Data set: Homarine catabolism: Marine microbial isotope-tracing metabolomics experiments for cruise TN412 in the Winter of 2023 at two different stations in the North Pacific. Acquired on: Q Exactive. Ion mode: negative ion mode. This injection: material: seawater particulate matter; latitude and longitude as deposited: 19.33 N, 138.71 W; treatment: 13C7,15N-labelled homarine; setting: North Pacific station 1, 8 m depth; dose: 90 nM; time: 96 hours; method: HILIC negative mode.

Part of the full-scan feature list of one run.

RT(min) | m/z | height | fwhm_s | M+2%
23.29 | 206.952 | 6.3e4 | 34 | -
23.29 | 123.934 | 2.2e4 | 11 | -
23.30 | 200.957 | 4.2e4 | 71 | -
23.30 | 215.010 | 2.6e4 | 8 | -
23.34 | 134.972 | 4.4e4 | 21 | -
23.34 | 272.924 | 4.1e4 | 31 | -
23.34 | 212.877 | 3.3e4 | 29 | -
23.34 | 164.939 | 2.8e4 | 14 | -
23.34 | 158.908 | 2.2e4 | 9 | -
23.35 | 140.965 | 1.9e5 | 185 | -
23.35 | 103.039 | 3.2e4 | 11 | -
23.37 | 188.954 | 7.3e4 | 58 | -
23.38 | 192.976 | 5.4e4 | 51 | -
23.38 | 78.918 | 3.1e4 | 15 | -
23.40 | 146.035 | 2.5e5 | 4 | -
23.40 | 179.057 | 2.4e5 | 4 | -
23.40 | 157.051 | 2.4e5 | 4 | -
23.40 | 67.029 | 2.4e5 | 6 | -
23.40 | 114.019 | 2.3e5 | 6 | -
23.40 | 161.046 | 2.3e5 | 5 | -
23.40 | 84.008 | 2.3e5 | 5 | -
23.40 | 171.067 | 2.3e5 | 4 | -
23.40 | 116.024 | 2.2e5 | 4 | -
23.40 | 133.040 | 2.2e5 | 5 | -
23.40 | 178.062 | 2.0e5 | 4 | -
23.40 | 173.046 | 1.9e5 | 4 | -
23.40 | 177.078 | 1.9e5 | 4 | -
23.40 | 144.056 | 1.8e5 | 4 | -
23.40 | 154.061 | 1.8e5 | 4 | -
23.40 | 135.056 | 1.8e5 | 4 | -
23.40 | 126.030 | 1.8e5 | 4 | -
23.40 | 110.024 | 1.8e5 | 5 | -
23.40 | 146.072 | 1.7e5 | 6 | -
23.40 | 151.051 | 1.6e5 | 4 | -
23.40 | 191.057 | 1.5e5 | 4 | -
23.40 | 193.073 | 1.5e5 | 5 | -
23.40 | 100.003 | 1.5e5 | 7 | -
23.40 | 190.073 | 1.5e5 | 6 | -
23.40 | 112.039 | 1.4e5 | 6 | -
23.40 | 104.024 | 1.4e5 | 4 | -
23.40 | 141.030 | 1.4e5 | 4 | -
23.40 | 135.019 | 1.4e5 | 6 | -
23.40 | 137.046 | 1.4e5 | 6 | -
23.40 | 149.035 | 1.4e5 | 4 | -
23.40 | 135.030 | 1.3e5 | 6 | -
23.40 | 205.073 | 1.3e5 | 5 | -
23.40 | 94.004 | 1.3e5 | 14 | -
23.40 | 134.071 | 1.3e5 | 4 | -
23.40 | 108.056 | 1.3e5 | 4 | -
23.40 | 186.078 | 1.2e5 | 4 | -
23.40 | 97.003 | 1.2e5 | 5 | -
23.40 | 84.027 | 1.2e5 | 8 | -
23.40 | 168.041 | 1.1e5 | 6 | -
23.40 | 79.029 | 1.1e5 | 6 | -
23.40 | 117.020 | 1.1e5 | 5 | -
23.40 | 176.046 | 1.1e5 | 5 | -
23.40 | 172.062 | 1.0e5 | 5 | -
23.40 | 173.083 | 9.7e4 | 6 | -
23.40 | 96.056 | 9.4e4 | 8 | -
23.40 | 188.057 | 9.3e4 | 5 | -
23.40 | 153.030 | 9.2e4 | 8 | -
23.40 | 119.060 | 9.1e4 | 6 | -
23.40 | 116.034 | 9.1e4 | 8 | -
23.40 | 147.030 | 8.9e4 | 10 | -
23.40 | 133.059 | 8.8e4 | 5 | -
23.40 | 160.062 | 8.5e4 | 7 | -
23.40 | 280.906 | 8.3e4 | 27 | -
23.40 | 180.077 | 8.2e4 | 8 | -
23.40 | 159.030 | 7.7e4 | 6 | -
23.40 | 177.041 | 7.5e4 | 6 | -
23.40 | 123.030 | 7.5e4 | 8 | -
23.40 | 126.019 | 7.4e4 | 12 | -
23.40 | 115.014 | 7.4e4 | 8 | -
23.40 | 164.082 | 7.3e4 | 6 | -
23.40 | 219.088 | 7.0e4 | 7 | -
23.40 | 108.044 | 6.9e4 | 5 | -
23.40 | 191.094 | 6.6e4 | 4 | -
23.40 | 232.084 | 6.5e4 | 9 | -
23.40 | 190.062 | 6.5e4 | 8 | -
23.40 | 194.057 | 6.3e4 | 7 | -
23.40 | 167.046 | 6.3e4 | 8 | -
23.40 | 198.078 | 6.3e4 | 9 | -
23.40 | 93.045 | 6.2e4 | 7 | -
23.40 | 228.089 | 6.0e4 | 8 | -
23.40 | 147.056 | 5.9e4 | 7 | -
23.40 | 209.068 | 5.7e4 | 7 | -
23.40 | 135.067 | 5.4e4 | 9 | -
23.40 | 112.051 | 4.4e4 | 10 | -
23.40 | 143.071 | 4.4e4 | 19 | -
23.40 | 181.073 | 4.3e4 | 12 | -
23.40 | 220.084 | 4.3e4 | 9 | -
23.40 | 95.060 | 4.3e4 | 8 | -
23.40 | 176.057 | 3.8e4 | 12 | -
23.40 | 80.012 | 3.5e4 | 10 | -
23.40 | 154.025 | 3.5e4 | 9 | -
23.41 | 192.077 | 4.1e4 | 10 | -
23.41 | 192.963 | 4.0e4 | 31 | -
23.41 | 215.069 | 3.6e4 | 9 | -
23.43 | 61.004 | 3.9e4 | 5 | -
23.43 | 238.892 | 3.3e4 | 8 | -
